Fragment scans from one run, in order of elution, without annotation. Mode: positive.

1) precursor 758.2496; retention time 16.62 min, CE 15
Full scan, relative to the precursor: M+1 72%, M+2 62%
intense: 281.051. moderate: 147.060 207.028 221.081 266.997 282.051 283.049 326.967 341.020 355.072 415.040 429.095 504.121 758.252.

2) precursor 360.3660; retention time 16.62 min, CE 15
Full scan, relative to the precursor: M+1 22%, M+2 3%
intense: 360.366. moderate: 91.047 268.299. faint: 92.052 269.302 270.307.

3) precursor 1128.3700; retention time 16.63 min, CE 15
intense: 221.080 281.050 341.020 355.072 429.095 1128.370. moderate: 147.060 207.029 222.082 342.021 356.073 357.072 430.096 503.118.

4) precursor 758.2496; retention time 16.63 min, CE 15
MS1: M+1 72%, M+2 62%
intense: 281.050. moderate: 147.059 207.028 221.079 282.052 283.046 341.020 355.074 415.043 416.042 429.093 503.119 505.117 758.249.

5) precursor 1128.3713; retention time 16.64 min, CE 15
intense: 221.081 281.050 355.073 429.096 1128.369. moderate: 207.028 282.049 295.103 341.020 342.021 356.074 357.071 430.096 503.118.

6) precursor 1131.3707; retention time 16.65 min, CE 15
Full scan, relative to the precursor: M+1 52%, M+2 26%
intense: 221.080 281.050 355.071 1131.372. moderate: 207.029 283.047 341.020 342.022 343.016 356.071 357.071 429.096 430.099 431.093.

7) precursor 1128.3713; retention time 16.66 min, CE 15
intense: 221.081 281.050 355.072. moderate: 147.059 207.028 341.020 342.019 356.073 357.071 415.044 429.095 430.096 431.092 1128.372.

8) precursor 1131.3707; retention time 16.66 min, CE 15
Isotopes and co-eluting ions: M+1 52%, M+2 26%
intense: 221.080 281.049 341.019 355.073 357.069 1131.367. moderate: 207.028 222.083 283.048 342.020 356.073 429.097 430.097 431.094.

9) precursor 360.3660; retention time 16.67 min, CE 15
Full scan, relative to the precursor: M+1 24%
intense: 360.366. moderate: 91.047 268.299. faint: 92.049 269.302.

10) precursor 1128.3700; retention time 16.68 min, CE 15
intense: 221.081 281.050 355.073 429.095 1128.368. moderate: 207.028 266.999 282.051 295.104 341.019 356.072 415.042 430.096 503.119.

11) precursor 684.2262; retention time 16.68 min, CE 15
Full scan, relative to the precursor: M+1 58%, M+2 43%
intense: 341.020. moderate: 73.040 147.059 207.029 221.083 266.998 281.050 342.020 343.015 355.072 429.095 430.095 431.093 684.224.

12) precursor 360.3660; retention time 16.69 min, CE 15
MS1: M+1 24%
intense: 360.366. moderate: 91.048 268.298. faint: 265.954 269.303 295.189 327.962 327.969 342.020.

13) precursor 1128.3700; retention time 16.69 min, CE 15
intense: 221.080 281.050 355.072 429.095. moderate: 207.028 282.051 295.103 341.020 342.022 356.072 357.070 430.096 431.092 1128.375.

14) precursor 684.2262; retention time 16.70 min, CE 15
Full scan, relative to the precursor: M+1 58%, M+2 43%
intense: 341.021 429.096. moderate: 73.040 147.059 207.028 221.080 266.997 281.052 342.021 355.071 356.073 430.095 431.093 684.225.

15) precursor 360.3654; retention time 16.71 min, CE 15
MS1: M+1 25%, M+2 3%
intense: 360.366. moderate: 91.047 268.299. faint: 58.058 92.051 172.105 269.300 269.306 270.304.

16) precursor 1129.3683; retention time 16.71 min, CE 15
intense: 221.080 281.050 355.073 429.095 1129.369. moderate: 147.059 207.029 282.052 341.019 342.019 356.071 357.071 430.095 431.094.

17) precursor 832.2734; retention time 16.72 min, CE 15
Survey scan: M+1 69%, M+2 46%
intense: 281.051 355.072. moderate: 147.060 207.026 221.081 266.994 267.000 282.050 341.019 356.073 357.071 400.989 832.263 832.276.

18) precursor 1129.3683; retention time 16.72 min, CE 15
intense: 221.081 281.050 355.073 429.096 1129.372. moderate: 207.028 222.080 266.997 282.051 341.020 356.073 415.044 430.097 431.096.

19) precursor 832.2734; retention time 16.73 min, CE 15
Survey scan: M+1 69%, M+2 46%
intense: 281.050 355.073. moderate: 147.060 207.028 221.081 222.081 266.998 267.997 282.050 341.019 343.015 356.073 357.070 832.271.

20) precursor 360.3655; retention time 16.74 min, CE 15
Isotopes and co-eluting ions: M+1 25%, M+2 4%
intense: 360.366. moderate: 91.047 268.298 269.304. faint: 270.243.

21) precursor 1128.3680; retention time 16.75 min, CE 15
intense: 281.051 355.072 429.095 1128.371. moderate: 147.059 207.028 221.081 282.050 341.019 342.021 356.073 357.071 430.097 503.116.

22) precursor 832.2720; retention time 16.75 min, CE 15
intense: 266.997 281.050 355.073. moderate: 73.040 147.060 207.029 221.080 282.051 341.020 356.074 357.068 400.991 415.041 832.271.

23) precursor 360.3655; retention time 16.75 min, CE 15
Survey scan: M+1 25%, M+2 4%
intense: 360.366. moderate: 91.047 268.298. faint: 65.029 92.050 269.302 289.090 326.976.

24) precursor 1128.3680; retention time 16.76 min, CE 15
intense: 221.081 281.050 355.073 429.096 1128.365. moderate: 207.027 266.997 341.020 342.019 356.074 357.070 415.045 430.096 1128.383.

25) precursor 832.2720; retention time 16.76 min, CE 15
intense: 281.049 355.072. moderate: 73.040 207.029 221.080 266.998 282.049 341.016 356.073 357.068 832.271 832.284. faint: 342.022 400.991.

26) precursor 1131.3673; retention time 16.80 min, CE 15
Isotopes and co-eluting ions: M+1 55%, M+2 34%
intense: 221.081 281.049 355.074 356.075 357.071 431.095 1131.360 1131.382. moderate: 266.997 341.020 429.093 430.098 432.093 505.120.

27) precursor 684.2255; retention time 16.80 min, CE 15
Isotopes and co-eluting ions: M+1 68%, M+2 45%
intense: 341.021 429.095. moderate: 73.039 147.058 207.028 221.080 266.996 281.050 342.021 343.018 355.072 430.094 431.090 684.223.

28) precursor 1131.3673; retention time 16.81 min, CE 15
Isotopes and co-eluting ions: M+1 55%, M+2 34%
intense: 221.080 222.080 281.050 355.074 356.073 431.095 1131.366. moderate: 207.027 282.050 296.105 341.020 357.071 429.096 430.096.

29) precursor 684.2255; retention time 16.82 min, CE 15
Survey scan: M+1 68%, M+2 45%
intense: 341.019. moderate: 73.040 147.059 207.029 221.081 266.997 281.049 342.023 355.071 429.096 430.095 684.222. faint: 343.022 431.093.

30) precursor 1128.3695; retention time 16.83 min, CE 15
intense: 221.081 281.051 355.073 429.096. moderate: 147.059 207.028 266.996 282.050 341.021 342.022 356.073 430.097 503.122 1128.371.

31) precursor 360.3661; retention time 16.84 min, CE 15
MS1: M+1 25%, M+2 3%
intense: 360.366. moderate: 91.047 268.298 269.301. faint: 58.058 92.050.

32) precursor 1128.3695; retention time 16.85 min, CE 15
intense: 281.051 341.019 355.073 429.095 1128.368. moderate: 147.059 207.027 221.079 222.081 282.052 356.074 357.069 415.042 430.094.

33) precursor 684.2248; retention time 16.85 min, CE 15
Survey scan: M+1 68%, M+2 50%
intense: 341.019 429.096. moderate: 73.039 147.059 207.028 221.081 266.998 281.051 342.021 343.020 355.072 400.989 431.094 684.228.

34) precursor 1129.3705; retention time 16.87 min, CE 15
intense: 221.081 281.050 341.021 355.072 356.074 429.095 1129.369. moderate: 207.028 222.082 282.047 357.069 415.045 430.099 431.091.

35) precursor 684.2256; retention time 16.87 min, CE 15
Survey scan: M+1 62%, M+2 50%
intense: 341.020 429.097. moderate: 73.039 147.059 207.029 221.081 266.997 281.049 342.021 343.020 355.073 356.071 430.094 684.227.

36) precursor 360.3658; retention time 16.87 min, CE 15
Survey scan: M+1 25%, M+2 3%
intense: 360.366. moderate: 91.047 268.298. faint: 119.078 269.303.

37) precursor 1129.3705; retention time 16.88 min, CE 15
intense: 281.051 341.019 355.073 1129.370. moderate: 147.060 207.028 221.081 282.051 342.022 356.075 357.069 364.222 429.097 430.096.

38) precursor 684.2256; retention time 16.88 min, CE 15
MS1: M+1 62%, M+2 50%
intense: 341.020 429.096. moderate: 73.040 147.060 207.028 221.081 266.997 281.051 342.021 343.015 355.072 356.074 430.096 684.231.

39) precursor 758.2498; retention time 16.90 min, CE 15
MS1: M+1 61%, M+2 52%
intense: 281.051. moderate: 147.060 207.029 221.080 282.050 341.020 355.073 415.041 503.120 758.249. faint: 342.021 416.044 429.096 504.118.

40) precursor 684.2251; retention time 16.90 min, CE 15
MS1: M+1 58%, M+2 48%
intense: 341.021 429.095. moderate: 73.039 147.060 207.027 221.081 266.997 281.050 324.990 342.019 355.073 430.095 431.095 684.222.

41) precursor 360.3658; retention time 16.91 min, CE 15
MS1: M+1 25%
intense: 360.367. moderate: 91.047 268.298 269.301. faint: 92.050 194.879 328.966.

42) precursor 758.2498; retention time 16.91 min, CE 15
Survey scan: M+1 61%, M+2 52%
intense: 281.051. moderate: 147.059 207.028 221.082 282.051 283.045 341.020 342.021 355.074 415.045 429.092 503.120 758.250. faint: 429.100.

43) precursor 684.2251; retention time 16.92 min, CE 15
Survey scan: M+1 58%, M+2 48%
intense: 341.020 429.097. moderate: 207.029 221.080 266.998 281.050 342.022 343.017 355.073 356.071 357.071 430.096 431.094 684.223.

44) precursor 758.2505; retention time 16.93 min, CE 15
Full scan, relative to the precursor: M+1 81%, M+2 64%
intense: 281.050. moderate: 147.060 207.028 221.082 282.050 283.048 341.020 342.021 355.072 415.041 429.094 503.119 504.117 758.249.

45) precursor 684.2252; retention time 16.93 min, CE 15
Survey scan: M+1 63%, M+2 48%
intense: 341.020 355.071 429.096. moderate: 147.058 207.028 221.080 281.052 324.990 342.020 343.018 356.077 430.095 431.096 684.223.

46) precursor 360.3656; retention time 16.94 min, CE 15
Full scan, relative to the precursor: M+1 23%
intense: 360.366. moderate: 91.047 268.299 269.302. faint: 269.886 294.763 301.985.

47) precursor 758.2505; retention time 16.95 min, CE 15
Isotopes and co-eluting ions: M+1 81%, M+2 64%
intense: 281.050. moderate: 73.040 147.060 207.028 221.081 282.051 283.049 326.967 341.022 343.018 355.073 415.043 429.096 758.251.

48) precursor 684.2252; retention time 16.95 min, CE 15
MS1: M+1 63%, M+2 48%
intense: 341.020 355.073 429.094. moderate: 73.039 147.059 207.028 221.081 266.997 281.049 342.021 356.073 430.098 431.093 684.225.

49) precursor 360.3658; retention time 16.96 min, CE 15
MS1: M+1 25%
intense: 360.366. moderate: 91.047 268.299 269.303. faint: 55.021 78.927 92.050 270.303 336.901.

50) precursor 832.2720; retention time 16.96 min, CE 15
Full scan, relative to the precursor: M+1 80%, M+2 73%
intense: 281.051 355.072. moderate: 73.040 147.058 207.027 221.078 221.083 222.082 266.998 282.053 341.021 356.074 357.071 832.275.

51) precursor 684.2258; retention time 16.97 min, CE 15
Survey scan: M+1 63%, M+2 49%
intense: 341.020 355.073 429.096. moderate: 73.039 147.060 207.028 221.080 266.999 281.052 342.018 343.019 356.071 430.099 684.224.

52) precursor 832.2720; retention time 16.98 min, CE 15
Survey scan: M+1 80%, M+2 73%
intense: 281.049 355.071. moderate: 147.060 207.028 221.081 266.998 282.052 341.018 356.073 357.072 415.041 429.097 832.262 832.275.

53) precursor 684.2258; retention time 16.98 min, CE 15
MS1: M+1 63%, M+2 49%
intense: 341.021 429.096. moderate: 147.060 207.028 221.081 266.997 281.050 324.988 342.021 343.016 355.073 430.097 431.096 684.224.

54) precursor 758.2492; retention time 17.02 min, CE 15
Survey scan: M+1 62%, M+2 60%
intense: 281.050. moderate: 147.059 207.028 221.081 282.051 283.048 326.966 341.021 343.018 355.071 415.036 429.098 503.120 758.247.

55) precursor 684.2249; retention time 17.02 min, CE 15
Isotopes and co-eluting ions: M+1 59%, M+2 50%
intense: 341.020 429.096. moderate: 147.060 207.030 221.081 266.999 281.052 324.989 342.018 343.019 355.073 430.097 431.090 684.229.

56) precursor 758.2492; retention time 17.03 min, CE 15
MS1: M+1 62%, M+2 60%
intense: 281.051 341.020. moderate: 147.060 207.029 221.080 266.998 282.052 326.966 343.017 356.074 415.043 429.095 503.115 758.249.

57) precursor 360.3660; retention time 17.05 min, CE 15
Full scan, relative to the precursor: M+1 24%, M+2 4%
intense: 360.366. moderate: 91.047 268.299. faint: 92.052 269.303 270.301.

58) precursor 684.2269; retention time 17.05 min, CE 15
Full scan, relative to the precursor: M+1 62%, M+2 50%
intense: 341.020 429.096. moderate: 147.060 207.029 221.080 266.998 281.050 342.022 343.020 355.074 356.076 400.989 430.096 684.228.

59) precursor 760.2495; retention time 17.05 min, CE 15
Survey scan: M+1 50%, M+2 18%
intense: 281.050 282.053 341.019. moderate: 207.028 221.081 266.996 282.049 283.044 283.052 326.967 342.022 504.117 760.245 760.257.

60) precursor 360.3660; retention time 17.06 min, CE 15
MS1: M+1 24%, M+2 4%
intense: 360.366. moderate: 91.047 268.299. faint: 65.032 269.300 269.306.

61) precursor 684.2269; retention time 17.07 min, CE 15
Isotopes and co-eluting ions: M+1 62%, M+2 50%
intense: 341.021 429.097. moderate: 73.039 147.060 207.028 221.080 266.998 281.050 342.019 343.021 355.073 356.073 430.099 684.222.

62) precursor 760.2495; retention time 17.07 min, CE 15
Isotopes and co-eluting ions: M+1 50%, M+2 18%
intense: 281.050 282.051 283.048 760.249. moderate: 147.060 148.061 207.027 221.080 341.020 342.022 343.016 355.073 416.049 503.116.

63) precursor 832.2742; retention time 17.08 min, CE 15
intense: 281.050 355.073. moderate: 147.060 207.028 221.080 266.998 267.998 282.051 326.969 341.020 342.023 356.073 357.074 832.275.

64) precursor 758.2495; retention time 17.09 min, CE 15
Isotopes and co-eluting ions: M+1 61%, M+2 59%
intense: 281.050. moderate: 147.059 221.081 282.051 283.048 326.969 341.021 342.023 355.072 415.044 429.094 503.119 504.120 758.249.

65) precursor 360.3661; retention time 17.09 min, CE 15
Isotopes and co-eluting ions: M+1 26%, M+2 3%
intense: 360.367. moderate: 91.047 268.299. faint: 92.050 269.300.

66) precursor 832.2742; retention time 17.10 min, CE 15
intense: 281.051 355.073. moderate: 207.028 221.080 266.997 282.049 341.020 356.075 832.273. faint: 147.061 283.049 326.967 342.022 357.074.

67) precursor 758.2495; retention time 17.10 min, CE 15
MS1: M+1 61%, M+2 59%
intense: 281.051 341.020. moderate: 147.060 207.029 221.082 282.053 326.966 343.018 355.073 415.043 429.092 430.100 503.125 758.252.

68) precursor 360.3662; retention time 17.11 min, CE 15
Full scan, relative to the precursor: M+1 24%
intense: 360.367. moderate: 91.048 268.300. faint: 92.052 269.300 269.308 270.306.

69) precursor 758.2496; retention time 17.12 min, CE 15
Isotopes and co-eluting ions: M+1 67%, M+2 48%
intense: 281.051. moderate: 147.060 207.030 221.078 221.083 282.052 341.019 343.014 355.074 415.044 429.098 503.117 504.121 758.249.

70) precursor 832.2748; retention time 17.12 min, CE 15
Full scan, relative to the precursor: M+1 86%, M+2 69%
intense: 281.051 355.073. moderate: 73.040 221.080 222.081 266.998 282.052 341.022 356.074 357.072 832.273. faint: 147.059 207.031 415.043.

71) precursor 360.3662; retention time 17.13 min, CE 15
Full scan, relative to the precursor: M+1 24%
intense: 360.366. moderate: 91.048 268.298. faint: 92.051 269.302 270.971 271.312 327.966.

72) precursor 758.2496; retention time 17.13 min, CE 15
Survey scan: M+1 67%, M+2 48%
intense: 281.051. moderate: 147.061 221.082 282.053 283.050 326.968 341.021 342.022 355.072 415.044 429.096 503.118 504.120 758.250.

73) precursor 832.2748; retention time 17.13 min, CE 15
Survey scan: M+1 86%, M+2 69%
intense: 221.081 281.050 355.073. moderate: 147.060 207.028 222.079 266.997 282.050 341.018 356.072 357.071 832.271. faint: 415.043 429.092.

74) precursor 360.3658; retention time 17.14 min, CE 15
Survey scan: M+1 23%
intense: 360.366. moderate: 91.047 268.299. faint: 58.059 65.032 92.051 266.113 269.303 270.320 305.013.

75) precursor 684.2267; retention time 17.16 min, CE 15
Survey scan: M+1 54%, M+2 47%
intense: 341.020 429.096. moderate: 147.060 207.029 221.081 266.995 281.048 342.020 343.017 355.072 356.074 430.096 431.093 684.226.

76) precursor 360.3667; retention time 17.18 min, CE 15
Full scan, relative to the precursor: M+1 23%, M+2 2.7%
intense: 360.367. moderate: 91.047 268.299 269.303. faint: 92.050 206.153 247.259 327.969.

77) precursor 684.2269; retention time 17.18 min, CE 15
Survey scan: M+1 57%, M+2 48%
intense: 341.021 429.097. moderate: 73.040 147.059 207.028 221.081 281.049 342.022 343.019 355.073 356.073 429.086 430.097 684.227.

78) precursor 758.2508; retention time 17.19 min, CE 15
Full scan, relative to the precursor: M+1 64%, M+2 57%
intense: 281.050. moderate: 147.060 207.027 221.081 282.050 283.048 326.969 341.020 355.074 356.073 415.042 429.097 758.251. faint: 503.124.

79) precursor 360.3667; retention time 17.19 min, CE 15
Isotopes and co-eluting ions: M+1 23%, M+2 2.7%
intense: 360.366. moderate: 91.047 268.298. faint: 58.057 92.051 269.301.

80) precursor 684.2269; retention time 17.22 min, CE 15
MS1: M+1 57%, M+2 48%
intense: 341.020 429.094. moderate: 147.060 207.028 221.082 266.999 281.051 342.020 343.017 355.074 400.992 430.092 430.102 684.231.

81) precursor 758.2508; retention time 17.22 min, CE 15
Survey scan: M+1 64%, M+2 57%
intense: 281.050. moderate: 147.059 221.082 282.050 283.048 326.966 341.021 342.021 355.071 415.043 429.096 503.118 758.250. faint: 504.120.

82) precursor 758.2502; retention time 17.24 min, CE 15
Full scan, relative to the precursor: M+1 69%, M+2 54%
intense: 281.050 341.020. moderate: 147.060 207.027 221.081 266.999 282.051 326.967 342.023 355.074 429.095 430.094 503.117 758.253.

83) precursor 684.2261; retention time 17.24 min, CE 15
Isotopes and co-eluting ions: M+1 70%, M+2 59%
intense: 221.082 341.020 429.096. moderate: 147.059 207.028 222.082 266.995 281.052 342.019 343.017 355.074 430.095 431.095 684.228.

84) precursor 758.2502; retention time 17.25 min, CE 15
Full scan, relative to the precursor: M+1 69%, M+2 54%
intense: 281.050. moderate: 147.059 221.081 282.052 283.049 326.967 341.020 342.022 355.073 415.044 429.094 503.127 758.250. faint: 504.119.

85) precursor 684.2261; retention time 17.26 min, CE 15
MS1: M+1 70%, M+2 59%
intense: 221.081 341.021 342.021 355.073 429.095. moderate: 147.060 207.029 266.995 281.050 324.990 343.020 356.070 430.095 684.226.

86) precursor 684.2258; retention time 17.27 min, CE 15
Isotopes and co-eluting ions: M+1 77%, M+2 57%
intense: 341.020. moderate: 147.060 207.028 221.081 266.997 281.051 342.020 343.017 355.072 400.991 429.095 430.096 431.093 684.226.

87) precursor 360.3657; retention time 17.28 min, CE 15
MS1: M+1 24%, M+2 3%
intense: 360.366. moderate: 91.047 268.298. faint: 58.058 269.300.

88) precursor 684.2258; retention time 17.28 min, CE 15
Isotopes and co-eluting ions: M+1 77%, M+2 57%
intense: 341.019 429.096. moderate: 73.040 147.059 207.026 207.030 221.080 266.995 281.049 342.019 355.072 356.073 430.095 684.227.

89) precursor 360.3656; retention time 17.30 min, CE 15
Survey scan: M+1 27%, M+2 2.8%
intense: 360.366. moderate: 91.047 268.298. faint: 92.052 269.302 270.303 280.346.

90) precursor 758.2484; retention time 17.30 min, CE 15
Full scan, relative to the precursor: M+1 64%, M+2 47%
intense: 281.050. moderate: 147.060 207.028 221.081 282.053 341.020 355.073 429.096 503.124 758.248. faint: 266.998 283.048 326.966 415.048.

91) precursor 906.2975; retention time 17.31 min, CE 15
intense: 221.081 341.021 355.072 429.096. moderate: 73.039 147.059 207.028 281.048 281.054 282.047 342.020 356.073 430.100 906.296.

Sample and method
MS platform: Waters SYNAPT G2-S
